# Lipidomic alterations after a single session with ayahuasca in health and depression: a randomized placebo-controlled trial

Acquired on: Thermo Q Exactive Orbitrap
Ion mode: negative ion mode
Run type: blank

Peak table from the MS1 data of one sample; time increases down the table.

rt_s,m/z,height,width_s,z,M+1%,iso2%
580,162.020,1.2e5,9,-,-,-
580,194.989,1.2e5,9,-,-,-
580,313.129,1.2e5,6,-,-,-
580,407.265,1.1e5,6,-,-,-
580,459.261,1.1e5,5,-,-,-
580,478.986,1.5e5,4,-,-,-
580,666.318,1.4e5,5,-,-,-
580,186.114,1.3e5,6,-,-,-
581,174.992,2.4e5,8,-,-,-
581,428.915,1.3e5,12,-,-,-
581,204.026,1.3e5,6,-,-,-
581,194.928,1.3e5,16,-,-,-
581,167.071,1.2e5,8,-,-,-
581,509.315,1.2e5,9,-,-,-
581,182.988,1.2e5,6,-,-,-
581,187.134,1.1e5,11,-,-,-
581,276.943,1.1e5,4,-,-,-
581,303.145,1.0e5,7,-,-,-
581,574.965,9.6e4,5,-,-,-
581,192.139,8.5e4,7,-,-,-
582,457.998,1.4e5,30,-,-,-
582,449.098,1.4e5,25,-,-,-
582,378.985,1.4e5,23,-,-,-
582,142.012,1.3e5,10,-,-,-
582,298.247,1.2e5,9,-,-,-
582,178.095,1.2e5,6,-,-,-
582,116.080,1.2e5,5,-,-,-
582,299.186,1.2e5,5,-,-,-
582,287.186,1.1e5,7,-,-,-
583,221.999,1.4e5,15,-,-,-
583,276.931,1.4e5,33,-,-,-
584,241.144,1.9e5,34,-,-,-
584,765.341,1.2e5,6,-,-,-
584,153.092,1.1e5,7,-,-,-
585,137.027,3.6e5,11,-,-,-
585,216.989,1.7e5,12,-,-,-
585,122.033,1.2e5,5,-,-,-
585,333.155,1.3e5,21,-,-,-
585,280.974,1.2e5,4,-,-,-
585,257.239,1.2e5,6,-,-,-
585,473.239,1.2e5,7,-,-,-
585,387.330,1.2e5,7,-,-,-
585,118.918,9.9e4,4,-,-,-
586,203.991,2.0e5,80,-,-,-
586,275.150,1.1e5,7,-,-,-
586,659.549,8.8e4,4,-,-,-
587,224.023,1.1e5,5,-,-,-
587,219.999,1.1e5,17,-,-,-
587,315.181,1.1e5,8,-,-,-
588,353.342,2.5e5,46,-,-,-
588,217.017,1.9e5,51,-,-,-
588,183.005,1.6e5,7,-,-,-
588,465.352,1.3e5,9,-,-,-
588,229.045,1.2e5,4,-,-,-
588,411.348,1.1e5,7,-,-,-
588,475.254,1.1e5,21,-,-,-
588,271.192,1.0e5,8,-,-,-
588,231.087,9.7e4,8,-,-,-
588,202.997,1.7e5,48,-,-,-
588,248.080,1.6e5,6,-,-,-
588,343.176,1.4e5,10,-,-,-
588,371.171,1.3e5,20,-,-,-
588,630.342,1.1e5,6,-,-,-
588,257.052,9.9e4,12,-,-,-
589,202.029,2.4e5,5,-,-,-
589,100.934,1.9e5,50,-,-,-
589,459.261,1.3e5,4,-,-,-
589,408.869,1.2e5,5,-,-,-
589,204.026,1.0e5,4,-,-,-
590,225.113,1.7e5,12,-,-,-
590,853.590,1.6e5,6,-,-,-
590,327.254,1.5e5,12,-,-,-
590,213.015,1.3e5,17,-,-,-
590,503.286,1.2e5,7,-,-,-
590,433.208,1.2e5,6,-,-,-
590,336.952,1.1e5,5,-,-,-
590,361.012,1.6e5,38,-,-,-
590,412.950,1.3e5,12,-,-,-
590,209.004,1.0e5,7,-,-,-
591,733.551,2.0e5,20,-,-,-
591,173.045,9.7e4,8,-,-,-
592,243.160,1.6e5,28,-,-,-
592,361.187,1.4e5,22,-,-,-
592,269.013,1.3e5,20,-,-,-
592,314.915,9.2e4,10,-,-,-
592,305.161,9.0e4,6,-,-,-
593,661.526,2.1e5,9,-,-,-
593,270.252,1.5e5,6,-,-,-
593,267.233,1.2e5,8,-,-,-
593,215.129,1.6e5,5,-,-,-
593,200.174,1.5e5,15,-,-,-
593,369.301,1.5e5,13,-,-,-
593,743.294,1.4e5,12,-,-,-
593,252.979,1.4e5,16,-,-,-
593,545.015,1.4e5,12,-,-,-
593,301.980,1.2e5,8,-,-,-
593,159.103,1.2e5,8,-,-,-
594,216.989,1.7e5,10,-,-,-
594,531.283,1.6e5,9,-,-,-
594,241.181,1.5e5,10,-,-,-
594,315.181,1.4e5,4,-,-,-
594,363.043,1.4e5,6,-,-,-
594,453.395,1.2e5,10,-,-,-
594,674.349,1.2e5,5,-,-,-
594,463.328,1.0e5,6,-,-,-
594,213.113,8.7e4,9,-,-,-
595,298.156,2.5e5,5,-,-,-
595,407.282,1.9e5,7,-,-,-
595,345.228,1.7e5,8,-,-,-
595,289.129,1.3e5,12,-,-,-
595,301.129,1.1e5,5,-,-,-
595,276.943,1.1e5,5,-,-,-
595,465.574,9.1e4,12,-,-,-
595,343.176,1.5e5,4,-,-,-
595,415.197,1.2e5,5,-,-,-
596,619.567,2.2e5,8,-,-,-
596,275.150,1.4e5,5,-,-,-
596,845.610,1.4e5,11,-,-,-
597,149.009,1.5e5,4,-,-,-
597,433.208,1.2e5,6,-,-,-
598,280.974,1.5e5,6,-,-,-
598,216.916,1.5e5,9,-,-,-
598,287.114,1.0e5,6,-,-,-
598,653.583,3.3e5,8,-,-,-
598,681.301,2.1e5,7,-,-,-
598,248.080,2.0e5,8,-,-,-
598,192.139,1.4e5,4,-,-,-
598,445.243,1.2e5,4,-,-,-
598,116.080,1.1e5,7,-,-,-
598,379.055,1.0e5,8,-,-,-
599,467.286,2.4e5,25,-,-,-
599,345.155,1.8e5,16,-,-,-
599,698.329,1.8e5,25,-,-,-
599,157.050,1.5e5,21,-,-,-
599,459.260,1.5e5,19,-,-,-
599,173.045,1.3e5,4,-,-,-
600,769.316,1.9e5,4,-,-,-
600,194.928,1.5e5,7,-,-,-
600,197.963,1.5e5,32,-,-,-
600,153.092,1.3e5,6,-,-,-
600,299.187,1.2e5,10,-,-,-
601,146.025,2.0e5,48,-,-,-
601,227.129,1.8e5,41,-,-,-
601,558.302,1.7e5,19,-,-,-
601,723.285,1.6e5,7,-,-,-
601,574.965,1.5e5,19,-,-,-
601,403.197,1.5e5,33,-,-,-
601,654.586,1.5e5,6,-,-,-
601,475.254,1.4e5,7,-,-,-
601,173.118,1.4e5,15,-,-,-
601,127.076,1.1e5,7,-,-,-
601,409.405,3.5e5,30,-,-,-
601,637.306,2.2e5,17,-,-,-
601,419.229,2.1e5,9,-,-,-
601,672.579,1.7e5,8,-,-,-
601,677.289,1.6e5,7,-,-,-
601,158.989,1.1e5,5,-,-,-
602,842.583,3.1e5,18,-,-,-
602,486.310,2.1e5,22,-,-,-
602,768.316,1.9e5,17,-,-,-
602,234.158,1.7e5,12,-,-,-
602,659.370,1.7e5,12,-,-,-
602,241.144,1.6e5,12,-,-,-
602,392.905,1.5e5,4,-,-,-
602,178.124,1.4e5,9,-,-,-
602,270.252,1.1e5,8,-,-,-
603,125.097,1.7e5,50,-,-,-
603,241.181,1.4e5,7,-,-,-
603,359.084,1.3e5,4,-,-,-
603,315.181,1.2e5,5,-,-,-
603,378.059,2.0e5,16,-,-,-
603,866.591,1.4e5,6,-,-,-
603,525.310,1.2e5,6,-,-,-
604,369.301,1.7e5,7,-,-,-
604,364.889,1.4e5,6,-,-,-
606,199.134,1.7e5,52,-,-,-
606,389.182,1.7e5,31,-,-,-
606,224.993,1.7e5,25,-,-,-
606,215.129,1.6e5,7,-,-,-
606,113.061,1.6e5,18,-,-,-
606,156.998,1.6e5,46,-,-,-
606,375.202,1.5e5,7,-,-,-
606,363.203,1.4e5,7,-,-,-
606,648.325,1.4e5,4,-,-,-
606,209.004,1.3e5,3,-,-,-
606,375.239,1.0e5,5,-,-,-
607,202.029,2.7e5,17,-,-,-
607,401.218,2.2e5,19,-,-,-
607,686.568,2.1e5,9,-,-,-
607,471.282,1.8e5,12,-,-,-
608,465.342,4.3e5,17,-,-,-
609,509.316,2.4e5,9,-,-,-
609,391.306,1.6e5,10,-,-,-
609,391.316,1.5e5,8,-,-,-
609,665.583,2.1e5,7,-,-,-
609,377.004,2.0e5,12,-,-,-
609,431.030,1.9e5,12,-,-,-
609,211.134,1.6e5,12,-,-,-
609,343.176,1.6e5,10,-,-,-
609,375.166,1.5e5,46,-,-,-
